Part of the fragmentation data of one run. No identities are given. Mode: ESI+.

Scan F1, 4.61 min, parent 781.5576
184.0695 100
185.0748 23
184.1296 13
527.3882 13
371.9005 11
665.8264 8
336.1808 7
160.9928 7
119.9423 6
573.8097 5
184.1842 5
758.0545 5
68.9305 5
530.0430 4

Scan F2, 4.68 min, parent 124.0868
42.0346 100
42.0600 15
55.9318 7
115.8583 7
92.0005 7
103.0459 6

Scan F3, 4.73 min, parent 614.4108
614.4102 100
584.3694 9
417.9998 9
345.4285 8
597.3815 7
183.9249 7
182.0389 7
183.8940 6
467.7558 6
572.1049 6
318.3832 6
116.9987 6
199.1313 6
508.5381 6

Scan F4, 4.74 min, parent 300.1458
106.0622 100
106.0954 17
93.0524 13
210.7650 11
118.9957 10
62.9899 9
183.0144 9
53.0480 6
106.1194 5
300.1487 5
161.1028 4
81.9965 4
107.0786 4
273.7892 4

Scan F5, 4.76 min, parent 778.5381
595.4633 100
778.5400 89
603.0397 58
770.4859 47
666.4684 40
667.4891 36
675.2947 30
211.1499 30
719.4969 25
190.9499 24
666.5193 24
769.4815 24
146.9757 24
542.4921 24

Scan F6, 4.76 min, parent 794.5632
184.0765 100
726.5609 76
735.4396 28
667.4871 22
552.3010 21
725.5457 18
726.6624 13
742.3107 13
645.4453 13
365.3178 10
299.8843 10
184.1278 10
346.8393 10
352.9077 9

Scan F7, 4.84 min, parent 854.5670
854.5725 100
795.4816 49
671.4980 29
86.0933 20
146.9791 20
798.5797 6
726.4303 5
795.7299 5
795.6632 5
45.0082 5
476.4073 5
407.1266 5
142.9164 4
830.2520 4

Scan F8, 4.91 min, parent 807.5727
184.0741 100
807.5740 20
185.0767 12
77.0396 3
184.2004 2
624.5105 2
105.0580 2
623.4937 2
748.4891 2
622.4919 2
184.2364 1
46.9717 1
125.0029 1
747.4769 1

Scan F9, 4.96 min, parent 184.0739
80.9729 100
45.0351 43
86.0980 32
98.9879 20
71.0721 17
168.0441 11
60.0853 11
125.0022 11
80.0549 10
106.0561 9
56.0477 8
53.8929 8
124.1635 7
116.9063 7

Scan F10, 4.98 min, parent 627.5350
627.5267 100
83.0549 69
267.3079 53
147.1143 39
203.1889 39
119.0827 33
408.8083 31
85.1056 30
153.1213 27
614.6042 23
423.7115 23
379.7296 21
183.1335 20
339.2960 20

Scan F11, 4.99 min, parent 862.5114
804.5552 100
862.5142 32
406.0893 25
304.0560 22
830.5627 20
769.9117 18
805.5423 16
86.0885 16
184.0683 15
599.4702 15
440.1763 15
812.5012 15
621.4849 14
89.0579 14

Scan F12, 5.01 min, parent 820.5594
184.0706 100
820.5572 53
761.4600 41
466.0331 25
529.7510 23
162.9479 13
579.8615 12
206.9884 12
314.2453 10
451.9922 9
107.9538 9
308.8112 8
473.6529 8
118.8947 8

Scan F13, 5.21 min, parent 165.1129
66.0351 100
156.9473 23
152.0538 13
156.8724 13
99.0616 12
120.9897 12
107.0594 11

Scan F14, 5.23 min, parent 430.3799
165.0893 100
430.3787 40
164.0826 24
267.2628 11
311.2802 9
205.1192 9
405.0565 8
136.0853 7
166.0903 7
206.1370 6
267.3001 6
152.0800 5
164.1330 5
407.1823 5

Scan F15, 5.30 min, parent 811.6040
184.0724 100
811.6102 15
185.0729 13
87.1041 4
604.9164 4
104.1016 4
184.2002 3
83.9789 3
312.1524 2
185.1498 2
60.0824 2
184.0202 2
644.8278 2
720.4958 2

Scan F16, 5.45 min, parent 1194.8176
1194.8119 100
785.3564 25
841.4052 24
729.2867 20
731.4152 20
563.2196 16
897.4861 11
675.3483 10
619.2853 9
259.1696 6
899.5983 6
260.1688 4
953.5331 4
787.4793 4

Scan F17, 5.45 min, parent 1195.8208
1195.8184 100
729.2839 43
675.3502 32
785.3574 31
563.2273 28
731.4118 25
619.2862 23
841.4135 17
842.4236 17
898.4725 13
730.2928 12
786.3522 11
897.4800 11
899.5915 10

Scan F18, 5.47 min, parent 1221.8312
45.0450 100
305.3192 14
959.7811 12
402.1584 12
165.1997 10
476.8328 9
651.3593 8
803.7005 6
523.2941 6
53.0111 6
558.4227 6
671.9615 6
291.7138 6
430.5053 5

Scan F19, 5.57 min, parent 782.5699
782.5621 100
723.4962 43
146.9799 31
599.5016 30
184.0703 25
577.4924 11
520.9800 6
184.1077 6
462.6661 5
147.0234 5
380.0349 5
147.0943 4
278.7828 4
780.6645 4

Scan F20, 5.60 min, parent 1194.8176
1194.8159 100
841.4125 52
785.3512 48
729.2888 23
731.4045 20
563.2198 15
175.8497 12
897.4828 9
841.5715 9
675.3657 9
619.2805 9
388.6560 8
953.5192 8
787.4949 8

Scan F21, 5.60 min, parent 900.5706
832.5806 100
773.4977 11
833.5610 11
622.7067 10
649.4884 9
751.7457 9
773.6026 7
833.6259 7
567.5421 7
833.2177 6
900.5744 6
558.5568 6
865.2253 5
59.8911 5

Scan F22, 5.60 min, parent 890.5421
832.5770 100
890.5486 44
86.0921 31
773.5145 22
439.3666 15
832.7196 15
201.8066 14
574.4274 11
571.4316 11
864.5218 11
776.1235 10
420.3157 9
532.7302 9
483.7696 9

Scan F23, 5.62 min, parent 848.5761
184.0719 100
848.5878 61
789.4832 52
184.1067 28
761.5889 18
270.2274 16
162.9673 14
510.5188 12
50.0632 12
499.1346 11
684.4664 11
789.6779 11
107.1318 11
315.6930 10

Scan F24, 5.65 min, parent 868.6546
184.0683 100
810.6024 69
808.5732 28
616.9205 26
626.5137 25
810.6887 18
625.5144 17
692.6425 15
622.3846 13
816.1884 12
262.0001 12
689.5696 12
809.6254 12
361.6739 11

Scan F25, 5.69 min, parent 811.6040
184.0723 100
811.6022 19
185.0738 10
184.1952 3
86.1020 2
124.9990 1
184.2389 1
146.9800 1

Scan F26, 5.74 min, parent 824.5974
184.0730 100
824.5920 46
86.1000 10
104.0996 8
253.1557 7
184.1576 6
310.2160 4
185.8161 4
104.1271 3
271.2384 3
185.7859 3
798.0881 3
639.8494 3
310.8842 3

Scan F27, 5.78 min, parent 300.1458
106.0690 100
45.0330 88
93.0614 63
44.0535 45
300.1458 35
89.0576 29
80.0539 20
92.0446 20
222.0736 19
168.0445 18
284.9450 15
282.1208 15

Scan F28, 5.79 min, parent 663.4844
495.2688 100
607.3752 36
551.3240 31
451.3420 25
644.5842 19
578.2902 19
495.3607 18
551.3909 17
252.9120 16
481.1463 12
106.0190 11
142.9984 11
100.9344 11
255.0459 11

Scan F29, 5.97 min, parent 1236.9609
574.5166 100
685.4305 92
686.4349 12
524.5772 5
575.5178 5
580.4957 4
574.6904 3
574.8146 3
685.6292 3
685.7576 3
574.7454 2
1165.3248 2
394.1115 2
841.3230 2

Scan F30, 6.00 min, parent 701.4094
701.4108 100
248.8003 13
633.8976 12
173.2205 7
320.1441 4
272.9911 4
546.6743 4
574.3323 4
580.5519 4
493.3458 4
602.0947 4
414.2954 4
683.1140 4
148.9671 4

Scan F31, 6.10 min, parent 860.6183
860.6057 100
478.7053 34
410.8518 23
273.8759 23
741.2447 21
177.1528 16
177.1108 16
801.5441 16
82.9668 14
587.4016 13
308.0209 13
677.5159 13
147.9037 12
342.3185 12

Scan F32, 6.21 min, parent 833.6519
833.6422 100
774.5685 35
650.5750 15
774.6581 12
134.0848 11
775.5681 10
145.1270 7
374.7874 6
138.0356 6
786.3543 5
685.4734 5
374.8652 5
386.8029 5
97.9806 5

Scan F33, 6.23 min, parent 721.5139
59.0616 100
580.5240 24
71.0832 14
579.5290 13
327.2877 5
627.2494 5
514.8777 5
445.0219 4
278.3414 4
443.5330 4
614.5052 3
85.0976 3
129.8788 3
202.0916 3

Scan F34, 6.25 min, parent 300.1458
106.0651 100
93.0587 43
45.0320 37
282.1298 13
165.0428 12
134.0492 10
90.9584 8
147.0250 8
241.1101 8
106.1220 7
261.9442 7
187.1179 6
80.0566 6
234.8938 6

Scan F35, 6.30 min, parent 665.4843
496.2698 100
553.3373 91
495.2790 48
608.3979 46
552.3240 38
327.0703 37
497.3038 33
497.7427 26
609.4066 25
495.3605 23
601.7565 19
496.3588 16
209.8411 15
378.0748 14

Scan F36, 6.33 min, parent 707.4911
45.0462 100
663.4484 15
402.0782 13
607.4265 13
45.0718 11
216.7618 10
347.3310 7
199.8023 5
356.9219 5
384.3659 5
626.5071 5
270.2271 5
455.7819 5
53.9771 5

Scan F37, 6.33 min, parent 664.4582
552.3266 100
608.4005 100
496.2696 93
495.2679 86
551.3234 62
664.4540 39
607.3839 30
383.1409 24
440.2089 23
89.0538 21
439.2027 19
496.3371 18
476.3401 17
552.4277 15

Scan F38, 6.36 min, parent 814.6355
184.0713 100
124.9908 10
133.0803 7
187.0927 7
242.8392 6
321.2418 5
184.1894 4
198.1112 4
186.1019 3
186.0674 3
186.2187 3
303.8352 3
726.0129 3
211.8669 3

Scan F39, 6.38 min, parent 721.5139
59.0607 100
580.5308 42
579.5394 30
253.2470 20
43.0530 16
254.2790 13
680.5887 10
219.1054 10
463.0052 7
389.7167 7
433.3232 7
580.6404 6
97.1050 6
579.6715 6

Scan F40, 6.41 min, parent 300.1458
106.0668 100
93.0559 61
258.1093 32
108.0792 26
167.8805 25
78.0323 24
79.0420 21
194.0054 20
93.0809 16
108.9772 15
77.0382 14
137.0055 14
45.0410 13
165.0461 11

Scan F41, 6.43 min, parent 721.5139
59.0630 100
579.5151 36
42.0360 21
57.0711 16
347.2704 13
495.4436 12
580.5464 11
580.6546 8
109.1020 7
504.5175 7
168.0657 7
276.2516 6
237.8084 6
182.1728 6

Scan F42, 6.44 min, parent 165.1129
66.0342 100
43.0279 74
74.0745 23
99.0046 18
129.8859 18

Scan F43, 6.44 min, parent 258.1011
106.0661 100
146.0805 24
66.0507 18
133.0142 16
93.0585 13
95.9327 12
188.2287 8
160.0621 8
189.2386 6
75.9188 6
89.8861 6
233.1104 6

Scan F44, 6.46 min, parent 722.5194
59.0615 100
607.3804 64
60.0796 50
663.4420 34
412.8516 25
330.8353 15
399.3550 12
137.1405 11
469.0380 11
476.1977 10
580.5425 8
170.8908 8
281.2577 8
258.9875 7

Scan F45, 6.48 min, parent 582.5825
582.5847 100
298.3084 28
272.2764 25
311.3065 23
567.6753 19
296.1732 10
407.3596 9
449.1998 6
298.3728 6
141.9975 5
406.3034 5
425.2883 4
308.8617 4
406.4308 4

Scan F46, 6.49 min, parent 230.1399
107.0607 100
213.1238 28
94.0634 25
198.0845 22
72.9510 19
119.0520 18
54.0407 16
179.8521 14
148.0573 14
94.1297 10
136.0049 10
94.0950 10
121.0909 10
152.0881 9

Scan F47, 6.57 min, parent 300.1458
106.0667 100
300.1481 74
89.0631 43
93.0552 35
54.0343 32
45.0315 30
45.0422 27
106.9867 15
119.0893 14
83.1026 13
262.0377 10
215.0320 10
93.0832 10
289.8330 10

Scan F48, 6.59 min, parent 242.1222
106.0657 100
77.8925 29
160.9780 21
133.0931 14
106.1073 10
141.0753 9
67.0437 9
77.9199 8
60.8866 7
213.1826 7

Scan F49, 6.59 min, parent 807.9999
808.0117 100
145.1098 18
543.9565 17
723.1244 15
271.9103 7
557.5935 6
742.9650 6
156.1035 6
551.9789 6
129.9772 6
696.7530 6
211.9750 6
345.8981 5
574.7869 5

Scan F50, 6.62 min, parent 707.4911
45.0461 100
663.4545 10
552.5857 6
675.8405 5
455.9326 5
487.4780 5
523.2927 4
71.0060 4
258.9518 4
123.9908 4
505.3168 4
536.5414 4
644.5505 4
132.8680 4

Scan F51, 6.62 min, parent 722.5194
59.0604 100
87.0454 20
167.1013 19
431.9030 16
184.0683 15
431.9583 12
607.3939 11
551.3202 10
496.2671 9
549.4025 9
468.2930 9
500.0863 8
60.0823 8
553.0873 6

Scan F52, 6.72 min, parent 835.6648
835.6703 100
776.5871 46
652.5926 25
173.0774 9
86.0948 6
197.0372 6
169.8196 6
776.7452 5
177.1297 4
83.0874 3
622.7471 3
778.1068 3
780.3565 3
652.7236 3

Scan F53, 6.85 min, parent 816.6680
184.0719 100
660.5909 18
185.0736 17
155.1786 6
80.9829 5
184.1685 4
417.4715 3
798.9196 3
575.1179 3
267.2516 3
248.1483 2
370.9054 2
339.6877 2
585.6034 2

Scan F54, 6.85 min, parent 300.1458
106.0655 100
93.0583 30
105.0673 16
140.0097 9
121.0218 9
104.0570 8
80.0458 8
67.0431 7
75.0277 7
277.7300 7
93.0884 6
77.0415 6
224.0613 6
252.1151 6

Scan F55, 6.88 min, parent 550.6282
550.6330 100
493.9613 16
248.9017 16
338.3997 12
218.9240 11
134.0957 10
276.0021 9
536.3290 8
363.4319 8
227.2627 7
107.0489 7
513.4197 7
440.7668 7
162.0074 6

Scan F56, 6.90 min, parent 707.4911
45.0447 100
623.3254 21
551.3192 16
607.4158 15
219.0875 10
61.9808 7
504.0663 5
682.1639 5
520.1480 5
254.2851 5
449.9185 5
341.7760 5
358.7494 4
323.2492 4

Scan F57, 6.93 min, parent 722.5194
59.0592 100
60.0775 32
454.7192 28
98.0233 23
607.3913 22
60.0626 21
313.9907 19
281.9695 18
469.4759 18
495.2656 17
717.8938 16
407.8911 16
668.3743 16
663.5884 16

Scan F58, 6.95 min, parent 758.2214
281.0534 100
184.0700 41
207.0226 35
326.9673 26
526.9657 23
356.2409 17
282.1592 17
355.0709 16
281.1221 15
221.1188 15
429.1003 14
221.0745 14
649.3856 12
572.7919 10

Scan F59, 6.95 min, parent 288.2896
43.0509 100
106.0625 92
57.0720 73
187.0250 36
158.0838 30
262.0934 28
277.9968 24
240.1009 23
95.0557 22
65.9170 22
244.1924 20
53.0279 20
193.0347 20
191.8952 20

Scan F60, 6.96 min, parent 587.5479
587.5507 100
126.0656 5
151.1912 5
504.0918 4
203.1631 4
137.1390 4
236.2069 4
413.9463 4
225.1378 4
177.8092 4
257.2033 4
178.8913 4
312.3546 4
517.5844 4

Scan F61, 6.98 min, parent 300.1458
106.0661 100
106.9589 17
132.0798 15
147.0241 14
93.0507 9
109.0869 7
68.0415 6
149.0353 6
135.1687 4
187.0403 4
106.1415 4
55.0543 4
105.8752 4
197.1747 4

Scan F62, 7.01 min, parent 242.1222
106.0656 100
160.0839 53
106.1100 21
189.2149 14
106.1301 14
146.0723 13
171.2227 12
235.2734 12
180.0294 12
166.1869 12
124.8875 12
218.7534 11
237.7993 11

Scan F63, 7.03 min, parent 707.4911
45.0435 100
663.4404 55
44.9613 29
551.3167 19
611.4195 19
141.9444 18
607.3970 17
592.4232 13
657.4181 12
529.2754 10
550.2136 10
359.0540 10
676.6291 10
337.9283 10

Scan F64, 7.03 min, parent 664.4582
608.3951 100
552.3321 89
495.2625 74
496.2621 59
607.3917 42
551.3127 34
306.1509 28
439.2052 22
311.2209 22
89.0549 21
497.2607 19
440.1998 18
309.1844 15
133.0921 14

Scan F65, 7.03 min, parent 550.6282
550.6289 100
58.0678 13
133.0823 12
383.1296 9
257.0131 8
150.1122 6
71.9816 6
58.0876 6
133.1661 6
383.1631 6
127.0155 5
433.2201 5
251.3076 5
234.2357 4

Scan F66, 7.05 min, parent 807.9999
808.0060 100
116.0353 16
348.9515 13
533.8445 10
591.1653 10
141.1374 9
202.8940 9
76.9032 9
203.0004 9
522.6891 8
232.8651 8
110.0417 8
629.4165 8
263.9567 8

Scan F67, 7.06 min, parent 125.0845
81.0441 100
125.0867 30
58.9001 14
44.9731 12

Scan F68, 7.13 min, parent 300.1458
106.0640 100
300.1492 32
93.0570 25
119.0025 15
119.0304 10
137.0152 9
150.0412 8
84.0436 7
243.1057 7
298.3135 6
43.0560 6
207.1787 5
201.9945 5
285.2099 5

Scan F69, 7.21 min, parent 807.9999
389.2976 100
208.8641 82
343.3321 63
42.9991 62
417.3197 50
620.2278 44
157.8305 39
482.9362 39
232.8998 33
551.3578 32
602.6728 31
251.0166 31
160.0103 31
327.2270 31

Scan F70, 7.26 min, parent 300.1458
106.0664 100
78.0369 49
165.0382 46
282.1328 41
89.0630 21
93.0567 20
237.9126 11
202.0745 11
45.0464 11
85.8839 10
165.0709 10
300.1439 10
108.0873 10
282.1759 10

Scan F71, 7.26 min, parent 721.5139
59.0603 100
316.6875 23
627.3174 13
59.0905 11
222.1407 10
196.0471 10
74.0685 10
322.9342 8
504.6745 8
590.9980 7
413.1870 6
325.9505 6
516.7569 6
576.4539 5

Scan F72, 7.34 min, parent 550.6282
550.6314 100
191.9717 26
346.1648 16
323.2677 16
237.8587 15
221.9424 12
406.4309 12
508.6923 7
48.9835 6
438.0948 6
237.9140 6
386.9942 6
505.0634 5
45.0227 5

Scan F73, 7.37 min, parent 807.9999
808.0062 100
460.9752 34
475.3163 24
792.6009 21
551.9515 18
48.0396 16
185.1770 15
526.3950 12
781.2894 12
467.3234 11
461.1602 11
127.0084 10
91.8845 10
115.9384 10

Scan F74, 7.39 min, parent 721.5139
59.0606 100
282.9311 10
397.2639 10
210.9239 7
638.3976 6
170.1500 6
607.3500 6
525.9510 6
717.8489 5
663.4573 5
454.6828 5
246.0089 5
211.8091 5
256.0375 5

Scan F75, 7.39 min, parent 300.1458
106.0689 100
93.0558 92
300.1498 57
41.0384 31
67.0427 21
93.1046 17
286.8576 14
119.0193 13
279.9630 13
179.9981 10
258.8390 10
176.1427 10
276.0841 10

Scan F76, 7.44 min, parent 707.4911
45.0449 100
57.0689 80
415.0285 26
45.0687 18
638.2106 17
45.9214 15
579.5418 14
247.2903 14
685.1269 13
341.1180 13
600.7931 13
307.9236 12
527.3368 12
333.9211 11

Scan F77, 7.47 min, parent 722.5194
59.0613 100
60.0799 38
607.3829 25
663.4352 21
322.8608 18
583.9235 12
705.0814 11
608.3680 10
669.3707 9
626.3792 9
532.2899 8
553.6926 7
557.8911 7
553.7557 6

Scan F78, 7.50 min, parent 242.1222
106.0627 100
106.0996 36
150.0344 32
184.0760 18
95.9142 14
156.0734 13
178.0618 13
107.0905 9
105.0201 8

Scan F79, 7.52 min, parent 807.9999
807.9985 100
346.8327 17
751.1341 15
629.5345 15
360.7647 13
245.9294 13
597.6218 12
123.9889 12
522.3340 9
430.7070 9
563.9554 9
509.9763 8
70.0214 8
370.1653 8

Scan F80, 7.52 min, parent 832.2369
355.0634 100
221.0849 63
281.0505 63
815.1647 22
415.0137 20
325.0533 17
615.5603 14
712.3497 13
535.6802 12
355.7808 12
661.6755 11
205.9237 11
199.0175 11
503.0869 11

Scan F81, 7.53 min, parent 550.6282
550.6276 100
89.0582 53
89.0846 16
272.8014 11
490.5584 10
266.8945 9
97.9556 9
473.5527 8
456.2026 8
471.7663 7
119.0535 6
341.3513 6
309.9933 6
118.0944 6

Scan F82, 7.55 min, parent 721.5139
59.0603 100
439.1823 15
303.2643 15
169.9977 11
460.8298 11
232.9697 9
556.3738 9
660.4412 8
397.3919 7
474.8190 7
198.8567 7
393.8389 7
455.2101 6
358.9687 6

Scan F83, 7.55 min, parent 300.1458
106.0646 100
93.0558 14
77.0404 14
77.0692 11
122.0970 10
59.0729 9
165.0366 8
59.0593 7
93.8722 7
276.1038 7
282.1572 7
168.0173 7
271.9770 6
176.0137 6

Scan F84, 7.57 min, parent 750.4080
709.3865 100
490.7936 11
622.1294 10
307.0138 9
717.4964 7
577.0724 7
554.8704 6
736.8078 6
472.7782 6
708.2319 6
388.3391 5
555.0334 5
115.0065 5
717.6208 5

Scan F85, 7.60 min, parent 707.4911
45.0459 100
45.0662 19
682.2344 8
663.4749 8
551.3607 7
438.2585 6
704.6441 6
166.0906 5
235.7752 5
361.1209 5
454.7932 5
702.8308 5
368.1984 5
224.1593 5

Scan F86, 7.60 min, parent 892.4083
230.1319 100
824.8077 82
889.2351 74
662.7311 43
865.0771 37
131.0931 35
521.1669 33
759.0994 32
171.1551 30
552.8394 30
851.5657 26
95.8637 26
736.0452 24
540.9818 24

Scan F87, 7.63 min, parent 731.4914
69.0431 100
185.0757 84
60.0503 36
664.4473 32
216.9210 27
266.9408 24
181.8832 17
184.0690 16
469.7356 14
60.0715 13
69.1022 13
288.0898 13
320.8979 12
506.7642 12

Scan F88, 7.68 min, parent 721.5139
59.0635 100
149.8228 48
458.0564 35
218.9174 20
225.8929 15
456.5104 12
315.1217 12
171.0874 11
214.1650 11
209.1095 11
696.1861 10
275.8315 10
266.9698 10
715.2401 9

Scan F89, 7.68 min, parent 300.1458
106.0645 100
115.0932 23
134.9906 17
201.0593 13
42.0427 8
180.0792 8
89.0605 7
135.0286 6
151.9926 5
286.9162 4
145.9055 4
56.0735 4
124.0721 4
168.0952 4

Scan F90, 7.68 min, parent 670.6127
670.6220 100
131.8279 25
131.8603 10
653.2422 8
314.1232 7
188.7808 7
50.9487 7
209.1926 7
108.0436 7
141.9639 6
131.9361 6
350.6559 6
582.9541 6
428.9608 6

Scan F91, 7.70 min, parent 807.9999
484.1879 100
512.5494 63
772.6844 51
253.1886 46
549.8751 42
717.7246 39
348.4026 39
359.1413 39
361.8568 37
522.1111 37
95.1118 37
436.0163 36
190.1803 36
546.6206 36

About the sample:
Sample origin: Rattus norvegicus
Study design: Rats were fed diets differing in starch type (control amylopectin starch, high-amylose resistant starch, whole grain waxy flour, whole grain high-amylose flour). Plasma metabolites, especially indoles and bile salts that gut microbiota may modify, were profiled by mass spectrometry.
Group: pooled sample per diet group
Method: lipidomics CSH MS/MS positive
Material: plasma
Treatment: resistant starch (high-amylose starch)
Project: Metabolomics Workbench ST000343 - GNPS - Modification of metabolites by gut microbiota in response to diet
Tags: Metabolomics Workbench, ST000343, Case-Control (3 groups)
